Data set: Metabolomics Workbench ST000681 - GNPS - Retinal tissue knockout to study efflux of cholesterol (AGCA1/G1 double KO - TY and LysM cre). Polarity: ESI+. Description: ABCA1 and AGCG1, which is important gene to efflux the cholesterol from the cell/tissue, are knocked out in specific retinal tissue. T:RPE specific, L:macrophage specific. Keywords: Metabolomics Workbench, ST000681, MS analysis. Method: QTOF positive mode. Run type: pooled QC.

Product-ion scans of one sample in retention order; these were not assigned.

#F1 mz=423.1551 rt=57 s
{"peaks": {"133.0654": 29, "171.1194": 1, "235.1330": 3, "251.1278": 38, "294.0378": 1, "299.2593": 3, "349.0947": 2, "350.0989": 5, "365.1356": 10, "367.1979": 1, "385.2012": 13, "391.1743": 2, "402.2300": 4, "406.1638": 7, "423.1575": 100}}

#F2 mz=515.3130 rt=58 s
{"peaks": {"59.0637": 17, "423.1597": 6, "434.2616": 2, "437.1938": 1, "461.2199": 3, "478.3228": 39, "497.2963": 1, "515.3118": 100}}

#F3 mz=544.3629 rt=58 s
{"peaks": {"88.1135": 17, "478.3206": 12, "515.3117": 100, "544.3636": 56}}

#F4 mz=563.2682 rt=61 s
{"peaks": {"59.0627": 7, "256.2631": 8, "274.2747": 100, "563.2729": 60}}

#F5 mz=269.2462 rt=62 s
{"peaks": {"123.1193": 22, "133.0627": 41, "135.0819": 30, "165.1330": 22, "191.1741": 40, "205.1191": 21, "252.1991": 36, "252.2324": 21, "261.1014": 28, "261.1236": 100, "261.1921": 28, "262.9825": 65, "263.1210": 81, "263.1319": 47, "263.1565": 51, "263.2082": 44, "263.2368": 57, "269.2481": 49}}

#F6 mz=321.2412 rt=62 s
{"peaks": {"256.2633": 32, "275.2773": 13, "300.2930": 3, "318.3014": 100, "321.2401": 35}}

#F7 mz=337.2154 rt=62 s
{"peaks": {"59.0632": 46, "133.0642": 10, "159.1151": 3, "187.1127": 3, "256.2627": 28, "275.2788": 11, "300.2856": 2, "318.3011": 100, "321.2397": 65, "337.2151": 22}}

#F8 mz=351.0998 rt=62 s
{"peaks": {"119.0850": 3, "133.0663": 8, "159.1168": 4, "187.1115": 4, "201.1204": 2, "256.2628": 14, "275.2760": 9, "277.0858": 3, "300.2904": 3, "318.2374": 3, "318.3000": 74, "321.2404": 41, "337.1286": 8, "337.2185": 30, "337.2599": 2, "351.0990": 100}}

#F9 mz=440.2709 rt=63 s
{"peaks": {"119.0852": 93, "120.0874": 48, "133.0627": 30, "261.1123": 32, "283.1767": 36, "318.3008": 55, "321.2406": 50, "337.2383": 29, "351.0944": 100, "351.1130": 58, "371.1949": 78, "401.2057": 57, "401.2774": 27, "401.3042": 32, "423.3398": 66, "430.2393": 34, "430.3166": 61, "440.2764": 93}}

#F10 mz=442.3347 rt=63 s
{"peaks": {"119.0858": 22, "198.9879": 44, "262.1159": 19, "283.1727": 36, "289.1455": 25, "318.3081": 24, "321.2358": 33, "337.2114": 26, "351.0971": 68, "371.2115": 27, "401.2146": 23, "423.2444": 30, "423.3290": 50, "425.3164": 26, "440.2704": 45, "440.2985": 26, "440.3550": 100, "442.3388": 90}}

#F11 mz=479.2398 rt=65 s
{"peaks": {"129.0698": 5, "147.0806": 4, "147.1171": 4, "149.0226": 46, "161.1270": 4, "189.1278": 5, "205.0860": 31, "227.0457": 32, "283.1084": 43, "313.1432": 100, "313.2313": 4, "321.2364": 4, "339.1723": 42, "356.1969": 5, "356.2688": 4, "356.3510": 5, "419.1864": 18, "479.2406": 42}}

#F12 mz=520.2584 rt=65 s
{"peaks": {"149.0234": 3, "184.0728": 17, "205.0875": 3, "217.0987": 4, "227.0454": 5, "283.1089": 5, "313.1442": 17, "339.1711": 9, "419.1873": 7, "435.2645": 3, "447.1647": 3, "479.2368": 16, "479.3236": 100, "503.2322": 43, "520.2581": 7}}

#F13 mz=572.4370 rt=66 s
{"peaks": {"184.0736": 47, "550.3297": 5, "555.4088": 4, "568.3412": 100, "572.4344": 24}}

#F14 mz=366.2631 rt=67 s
{"peaks": {"88.1135": 100, "281.2463": 2, "299.2590": 16, "300.2614": 8, "301.1443": 10, "317.1171": 12, "335.1270": 36, "366.2643": 8}}

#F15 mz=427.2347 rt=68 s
{"peaks": {"59.0631": 16, "119.0855": 4, "134.0679": 2, "135.0798": 3, "199.0728": 18, "265.1333": 3, "299.1624": 28, "299.2561": 9, "300.2582": 4, "301.1429": 6, "317.1133": 10, "335.1258": 15, "366.2466": 2, "366.2677": 8, "399.2495": 100, "399.3131": 4, "399.3419": 6, "427.2386": 22}}

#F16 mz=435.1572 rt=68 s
{"peaks": {"119.0888": 3, "199.0742": 10, "265.1379": 2, "299.1641": 18, "299.2592": 4, "317.1214": 8, "335.1220": 13, "366.2668": 3, "399.2067": 9, "399.2507": 59, "399.3175": 4, "399.3463": 5, "410.2941": 2, "427.1641": 3, "427.2420": 32, "427.3200": 3, "427.3478": 2, "435.1579": 100}}

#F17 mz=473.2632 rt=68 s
{"peaks": {"59.0630": 41, "395.1354": 2, "399.2513": 7, "427.2318": 4, "435.1587": 21, "437.1951": 94, "473.2651": 100}}

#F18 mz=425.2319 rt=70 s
{"peaks": {"119.0846": 3, "133.0650": 28, "134.0669": 4, "135.0804": 11, "136.0857": 6, "159.1148": 6, "187.1121": 6, "199.1107": 3, "207.1006": 20, "208.1048": 11, "217.1218": 3, "263.1284": 18, "264.1313": 14, "274.2775": 3, "291.1587": 5, "397.2030": 60, "398.2010": 100, "398.3266": 23}}

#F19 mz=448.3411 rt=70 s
{"peaks": {"85.0307": 2, "133.0657": 3, "144.1008": 1, "157.0514": 1, "159.1162": 2, "187.1108": 1, "207.1021": 3, "208.1046": 1, "263.1290": 3, "264.1313": 3, "291.1573": 2, "397.2000": 14, "398.2037": 20, "398.3337": 4, "425.1419": 2, "425.2421": 1, "425.3415": 4, "448.3434": 100}}

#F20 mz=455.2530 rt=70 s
{"peaks": {"59.0630": 27, "119.0873": 2, "397.1993": 7, "398.2039": 10, "425.3511": 3, "448.3435": 100, "455.2552": 16}}

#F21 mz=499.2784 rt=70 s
{"peaks": {"59.0634": 13, "133.0919": 4, "177.1140": 5, "327.2112": 4, "397.1963": 5, "397.2088": 3, "398.1976": 6, "448.3441": 99, "455.1674": 22, "455.2498": 48, "467.3691": 22, "472.2716": 6, "472.3424": 100, "484.2748": 5, "484.3081": 10, "484.3370": 6, "484.3826": 49, "499.2833": 29}}

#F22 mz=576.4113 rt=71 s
{"peaks": {"133.0845": 6, "164.0063": 6, "184.0735": 36, "277.2143": 4, "385.2702": 7, "407.2521": 9, "447.2633": 5, "448.3440": 16, "455.2461": 9, "472.3411": 24, "484.3828": 16, "499.2653": 7, "499.2953": 5, "505.2377": 19, "544.3405": 100, "548.2803": 59, "559.3836": 16, "576.4054": 80}}

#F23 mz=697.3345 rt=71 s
{"peaks": {"184.0727": 20, "277.2189": 11, "301.1422": 26, "407.2553": 10, "419.1826": 17, "447.2516": 8, "448.3350": 8, "448.3580": 6, "467.3543": 6, "472.3463": 16, "499.2870": 7, "505.2357": 16, "544.3447": 82, "548.2751": 63, "548.3705": 7, "559.3851": 29, "576.2903": 6, "576.4099": 100}}

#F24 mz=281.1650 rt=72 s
{"peaks": {"57.0729": 6, "121.0280": 5, "123.0336": 5, "149.0224": 65, "150.0267": 80, "151.0284": 100, "206.0862": 6, "207.0895": 12, "213.2392": 7, "225.1278": 7, "240.1526": 8, "255.1741": 23, "256.2335": 4, "263.2365": 5, "273.1834": 55, "273.2549": 4, "273.2642": 7, "281.1631": 13}}

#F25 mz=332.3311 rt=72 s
{"peaks": {"119.0860": 34, "149.0226": 44, "149.0586": 21, "150.0260": 82, "151.0281": 100, "163.1519": 4, "206.0876": 7, "207.0922": 12, "212.2361": 7, "225.1326": 8, "255.1737": 15, "273.1769": 50, "281.1271": 7, "281.1651": 16, "281.2052": 5, "281.2448": 6, "315.2560": 6, "332.3349": 53}}

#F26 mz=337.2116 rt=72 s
{"peaks": {"59.0633": 100, "119.0889": 3, "133.0652": 6, "149.0235": 7, "149.0608": 4, "150.0268": 9, "151.0286": 12, "159.1174": 2, "212.2427": 3, "240.1509": 3, "255.1776": 3, "269.2280": 2, "273.1758": 11, "281.1704": 6, "315.2276": 2, "332.2393": 3, "332.3333": 23, "337.2149": 14}}

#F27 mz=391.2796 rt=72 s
{"peaks": {"149.0234": 18, "159.0199": 22, "167.0334": 2, "215.0840": 11, "332.3334": 3, "337.2130": 3, "371.1992": 100, "391.2793": 4}}

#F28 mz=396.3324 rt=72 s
{"peaks": {"101.0603": 3, "133.0882": 4, "149.0232": 20, "159.0200": 11, "167.0333": 3, "215.0851": 8, "239.1478": 2, "332.3303": 3, "337.2146": 7, "371.1986": 100, "371.3036": 4, "379.3048": 14, "391.1812": 3, "391.2751": 10}}

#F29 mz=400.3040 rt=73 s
{"peaks": {"88.1128": 6, "133.0644": 48, "149.0231": 8, "159.0226": 6, "199.0736": 7, "215.0816": 6, "233.1157": 4, "239.1465": 5, "249.1134": 17, "271.1535": 9, "300.1660": 7, "332.3297": 4, "371.1960": 100, "379.3061": 19, "383.2916": 8, "391.2860": 7, "396.2657": 11, "396.3328": 10}}

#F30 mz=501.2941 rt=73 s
{"peaks": {"59.0629": 80, "133.0649": 17, "199.0750": 6, "249.1120": 23, "271.1556": 13, "299.1622": 7, "300.1685": 10, "371.1993": 78, "379.3024": 16, "383.2837": 13, "391.2805": 10, "396.2631": 8, "400.2039": 7, "400.2539": 51, "400.3080": 10, "400.3360": 8, "400.3792": 7, "501.2944": 100}}

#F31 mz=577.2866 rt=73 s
{"peaks": {"59.0631": 7, "199.0742": 4, "249.1109": 7, "271.1575": 8, "300.1668": 7, "318.1188": 4, "371.1992": 46, "379.3019": 15, "383.2829": 6, "391.3058": 4, "396.2632": 6, "396.3468": 6, "400.2143": 4, "400.2545": 30, "400.3225": 8, "419.1818": 9, "501.2964": 100, "501.3741": 4}}

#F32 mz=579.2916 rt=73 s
{"peaks": {"249.1158": 14, "271.1533": 10, "300.1670": 8, "301.1401": 100, "371.1975": 56, "379.3061": 10, "383.2772": 12, "396.3224": 15, "400.2563": 27, "400.2927": 7, "400.3239": 6, "419.1917": 8, "452.1727": 8, "501.2937": 95, "562.2836": 6, "577.2955": 24, "577.4011": 26, "579.2917": 16}}

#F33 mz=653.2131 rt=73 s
{"peaks": {"59.0632": 14, "249.1143": 4, "300.1693": 5, "301.1419": 100, "371.1993": 27, "379.2994": 5, "383.2774": 5, "400.2550": 17, "452.1720": 9, "501.2925": 61, "501.3748": 7, "562.2858": 5, "577.2969": 17, "577.3793": 9, "577.4174": 10, "579.3130": 10, "579.3417": 5, "653.2150": 62}}

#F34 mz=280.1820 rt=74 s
{"peaks": {"121.0284": 5, "122.0325": 4, "149.0234": 100, "150.0267": 99, "205.0866": 6, "206.0890": 17, "212.2383": 4, "272.2587": 8}}

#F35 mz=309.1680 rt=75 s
{"peaks": {"59.0634": 3, "121.0304": 3, "122.0299": 3, "131.0870": 2, "133.0653": 16, "149.0236": 100, "150.0269": 100, "205.0878": 5, "206.0897": 12, "212.2387": 2, "231.1039": 7, "249.1141": 4, "272.2618": 6, "280.1129": 2, "280.1635": 13}}

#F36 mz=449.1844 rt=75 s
{"peaks": {"59.0623": 9, "117.0094": 10, "133.0651": 29, "147.0207": 10, "149.0238": 99, "150.0267": 86, "159.1192": 12, "205.0856": 10, "206.0922": 23, "231.1031": 32, "243.0191": 34, "249.1163": 16, "280.1629": 29, "292.2604": 12, "309.1935": 12, "309.2328": 12, "432.1697": 10, "449.1884": 100}}

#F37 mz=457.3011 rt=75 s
{"peaks": {"59.0624": 11, "119.0859": 2, "133.1025": 2, "149.0228": 6, "150.0272": 7, "159.1179": 2, "161.1327": 5, "206.0910": 3, "231.0994": 4, "243.0177": 6, "292.2585": 2, "376.1145": 2, "417.1548": 3, "449.1569": 2, "449.1870": 18, "449.2889": 7, "449.3419": 100, "457.3037": 19}}

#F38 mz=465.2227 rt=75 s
{"peaks": {"133.0672": 3, "149.0281": 2, "161.1336": 8, "231.1007": 3, "243.0169": 9, "280.1681": 3, "392.1094": 2, "399.2596": 2, "405.1667": 29, "432.1854": 5, "449.1859": 27, "449.2786": 4, "449.2972": 5, "449.3452": 100, "457.2215": 2, "457.2927": 29, "457.3418": 5, "465.2208": 94}}

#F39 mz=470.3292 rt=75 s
{"peaks": {"88.1127": 5, "243.0163": 4, "249.1240": 3, "355.2210": 3, "405.1686": 37, "411.2645": 3, "432.1624": 4, "448.1792": 3, "449.1849": 15, "449.2880": 7, "449.3456": 58, "453.3068": 3, "457.2496": 3, "457.2723": 5, "457.3062": 12, "457.3405": 10, "465.2212": 100, "465.2943": 5}}

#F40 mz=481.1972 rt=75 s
{"peaks": {"280.1611": 3, "405.1673": 34, "411.2488": 11, "449.1837": 17, "449.2828": 4, "449.3460": 68, "453.3177": 5, "457.2588": 3, "457.2780": 5, "457.3031": 10, "457.3400": 5, "465.2251": 100, "470.1356": 5, "470.2963": 3, "470.3367": 12, "470.3788": 6, "470.4249": 3, "481.2010": 96}}

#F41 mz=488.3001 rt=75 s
{"peaks": {"119.0862": 68, "135.0808": 24, "281.1407": 7, "359.2050": 6, "405.1718": 24, "411.2477": 6, "415.2147": 42, "449.1894": 15, "449.3512": 47, "457.3106": 10, "465.2261": 75, "465.3539": 7, "470.3303": 10, "471.2732": 37, "471.3251": 9, "481.1970": 100, "481.2906": 6, "488.2973": 17}}

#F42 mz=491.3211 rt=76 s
{"peaks": {"119.0868": 4, "135.0809": 8, "184.0735": 16, "405.1731": 9, "415.2120": 29, "431.1731": 5, "449.1897": 8, "449.3526": 25, "457.2820": 5, "464.2204": 4, "465.2245": 32, "470.3353": 4, "471.2740": 28, "471.3319": 10, "481.1961": 53, "488.2972": 19, "488.3517": 15, "491.3220": 100}}

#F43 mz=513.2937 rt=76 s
{"peaks": {"59.0629": 12, "184.0728": 25, "405.1617": 7, "415.2100": 18, "431.1735": 7, "449.3475": 15, "457.3079": 4, "465.2276": 21, "470.3137": 4, "471.2701": 17, "471.2921": 7, "471.3427": 5, "481.1992": 34, "488.3059": 12, "488.3670": 8, "491.2507": 6, "491.3246": 100, "513.2952": 34}}

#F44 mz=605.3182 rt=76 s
{"peaks": {"59.0633": 3, "184.0733": 37, "481.1965": 2, "491.3260": 7, "513.2913": 2, "550.3297": 7, "568.3405": 100, "605.3214": 14}}

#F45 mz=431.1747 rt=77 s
{"peaks": {"147.1168": 4, "223.0479": 7, "235.1677": 5, "243.0215": 4, "249.1625": 7, "261.1591": 3, "271.2041": 3, "279.1130": 4, "279.1703": 8, "279.2370": 4, "297.2361": 5, "314.2133": 10, "319.0443": 5, "335.1776": 5, "335.2783": 9, "352.2383": 8, "375.1083": 13, "431.1733": 100}}

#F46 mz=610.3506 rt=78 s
{"peaks": {"133.0869": 2, "177.1133": 2, "184.0728": 24, "247.2033": 5, "291.2331": 8, "385.2725": 40, "431.1738": 4, "447.2650": 4, "451.1623": 2, "508.2881": 3, "520.3391": 3, "526.2880": 41, "531.2437": 3, "573.3989": 28, "590.3143": 5, "590.4254": 100, "610.3486": 42}}

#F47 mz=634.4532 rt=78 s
{"peaks": {"133.0849": 5, "165.0903": 1, "177.1108": 4, "184.0726": 13, "247.2057": 3, "291.2314": 7, "335.2572": 2, "385.2733": 10, "447.2618": 2, "451.1615": 2, "491.2865": 2, "526.2936": 12, "573.4028": 10, "590.3190": 2, "590.4222": 38, "610.3476": 25, "617.4221": 19, "634.4493": 100}}

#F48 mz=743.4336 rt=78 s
{"peaks": {"247.2080": 2, "291.2307": 5, "465.2212": 2, "526.2936": 2, "590.4209": 5, "610.3542": 5, "617.4255": 7, "634.4501": 35, "705.4773": 14, "722.5029": 100, "743.4305": 20}}

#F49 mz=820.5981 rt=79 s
{"peaks": {"133.0853": 4, "177.1125": 3, "291.2264": 4, "465.2216": 4, "590.4203": 5, "610.3484": 4, "617.4272": 8, "634.4456": 32, "635.3820": 5, "705.4753": 14, "722.5027": 100, "743.4296": 42, "820.5974": 82}}

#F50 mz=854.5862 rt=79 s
{"peaks": {"133.0857": 4, "177.1116": 4, "291.2317": 2, "465.2223": 3, "590.4202": 3, "610.3503": 4, "617.4214": 5, "634.4535": 21, "635.3801": 11, "705.4769": 8, "722.5005": 75, "743.4363": 26, "820.5964": 100, "837.5676": 4, "854.5803": 62}}

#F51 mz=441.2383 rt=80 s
{"peaks": {"59.0629": 44, "119.0852": 16, "133.0848": 8, "149.0230": 89, "175.1320": 13, "205.0896": 8, "249.1173": 5, "279.1523": 11, "301.1393": 22, "367.2722": 49, "383.2238": 16, "383.2607": 7, "383.3289": 100, "383.3634": 5, "384.2050": 9, "384.2972": 27, "384.3397": 57, "441.2328": 18}}

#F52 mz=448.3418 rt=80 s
{"peaks": {"149.0242": 11, "223.0498": 9, "271.2055": 5, "279.1153": 7, "301.1403": 9, "319.0457": 6, "335.1754": 5, "367.2640": 7, "367.2814": 4, "375.1104": 16, "383.3271": 34, "384.2825": 4, "384.3352": 16, "431.1722": 100, "441.2377": 7, "441.2935": 4, "441.3227": 3, "448.3387": 71}}

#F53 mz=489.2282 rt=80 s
{"peaks": {"59.0632": 40, "119.0859": 19, "133.0649": 56, "135.0798": 9, "223.0506": 10, "231.1023": 15, "249.1125": 97, "291.1633": 8, "309.1699": 15, "367.2659": 8, "375.1084": 10, "383.3311": 16, "416.2143": 15, "431.1720": 100, "448.3363": 55, "460.2690": 17, "472.2804": 12, "489.2328": 43}}

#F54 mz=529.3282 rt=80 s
{"peaks": {"59.0630": 27, "133.0861": 8, "177.1119": 10, "184.0727": 6, "249.1102": 21, "327.2021": 38, "375.1079": 7, "384.3223": 7, "416.2136": 9, "431.1747": 33, "448.3450": 27, "472.2802": 10, "481.3706": 17, "489.2222": 23, "489.3026": 12, "498.3335": 29, "498.3982": 100, "529.3250": 76}}

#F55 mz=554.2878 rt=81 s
{"peaks": {"177.1125": 3, "184.0716": 5, "247.2056": 4, "291.2317": 8, "327.2007": 3, "335.2568": 2, "403.2352": 11, "413.2664": 24, "431.1722": 3, "489.2273": 2, "498.3996": 9, "529.3179": 5, "529.3715": 47, "546.2789": 3, "546.3976": 100, "554.2860": 14}}

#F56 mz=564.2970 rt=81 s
{"peaks": {"119.0856": 35, "133.0646": 29, "177.1122": 4, "184.0718": 4, "279.1226": 13, "291.2309": 7, "327.1959": 4, "395.1815": 3, "403.2342": 10, "413.1961": 29, "413.2662": 45, "498.3941": 9, "529.3171": 8, "529.3723": 44, "546.3977": 100, "547.2654": 52, "554.2903": 25, "564.2921": 29}}

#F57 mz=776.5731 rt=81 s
{"peaks": {"133.0865": 6, "177.1121": 5, "413.1968": 2, "529.3711": 3, "546.3992": 8, "547.2698": 5, "547.3315": 18, "564.2941": 3, "591.3523": 12, "715.5260": 2, "732.5466": 100, "776.5726": 88}}

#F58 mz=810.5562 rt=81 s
{"peaks": {"133.0876": 3, "177.1118": 3, "529.3729": 2, "546.4008": 4, "547.2685": 2, "547.3288": 9, "591.3571": 12, "732.5447": 63, "776.5702": 100, "793.5184": 2, "810.5542": 47}}

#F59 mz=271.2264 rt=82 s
{"peaks": {"59.0718": 3, "81.0714": 3, "83.0855": 2, "97.1071": 4, "121.0992": 3, "125.0205": 2, "143.0822": 2, "143.1209": 27, "143.1534": 100, "151.1497": 2, "211.2186": 3, "253.2583": 9, "257.2214": 11, "271.2225": 9}}

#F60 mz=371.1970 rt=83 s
{"peaks": {"59.0632": 6, "147.1176": 2, "159.0202": 19, "193.1203": 3, "215.0837": 8, "240.2669": 3, "249.1867": 2, "253.1420": 5, "270.3178": 2, "281.2102": 8, "309.2069": 20, "332.3327": 27, "335.1304": 7, "341.0938": 5, "358.2596": 3, "358.3689": 100, "371.2000": 92}}
